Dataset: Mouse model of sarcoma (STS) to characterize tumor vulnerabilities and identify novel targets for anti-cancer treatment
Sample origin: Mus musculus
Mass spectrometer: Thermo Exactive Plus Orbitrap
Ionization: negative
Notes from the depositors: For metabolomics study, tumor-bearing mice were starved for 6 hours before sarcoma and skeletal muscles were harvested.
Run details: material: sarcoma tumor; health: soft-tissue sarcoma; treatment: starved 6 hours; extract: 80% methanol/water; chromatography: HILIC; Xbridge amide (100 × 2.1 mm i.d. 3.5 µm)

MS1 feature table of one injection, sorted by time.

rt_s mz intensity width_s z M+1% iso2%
420 146.082 1.5e4 11 - - -
420 353.126 1.5e4 9 - - -
420 190.043 1.0e4 11 - - -
420 192.959 9.7e3 20 - - -
420 310.151 9.6e3 5 - - -
420 150.056 7.4e3 17 - - -
420 156.030 7.0e3 11 - - -
420 144.103 6.5e3 28 - - -
422 586.097 1.7e5 20 - - -
422 278.088 7.0e4 29 1 11 -
422 166.984 6.3e4 33 - - -
422 227.079 4.7e4 8 - - -
422 182.049 4.7e4 11 - - -
422 149.045 3.1e4 19 - - -
422 341.084 2.6e4 17 - - -
422 201.015 1.7e4 19 - - -
422 163.061 1.6e4 13 - - -
422 353.193 1.4e4 8 - - -
422 198.101 1.2e4 34 - - -
422 277.120 1.0e4 16 - - -
423 285.094 1.7e5 11 1 8 -
423 181.029 6.9e4 11 - - -
423 743.921 5.0e4 5 2 87 -
423 219.077 3.2e4 11 1 20 -
423 713.911 3.0e4 5 2 70 -
423 773.934 2.8e4 5 2 54 -
423 130.051 2.2e4 16 - - -
423 307.067 1.8e4 14 - - -
423 138.056 1.4e4 9 - - -
423 140.035 1.4e4 33 - - -
423 159.066 1.4e4 34 - - -
423 173.057 1.0e4 21 - - -
423 226.083 7.6e3 11 - - -
423 215.104 6.1e3 19 - - -
424 168.034 7.3e4 12 - - -
424 187.010 5.6e4 20 - - -
424 160.016 2.4e4 20 - - -
424 241.094 1.7e4 8 - - -
424 148.037 1.6e4 5 - - -
424 304.061 1.5e4 12 - - -
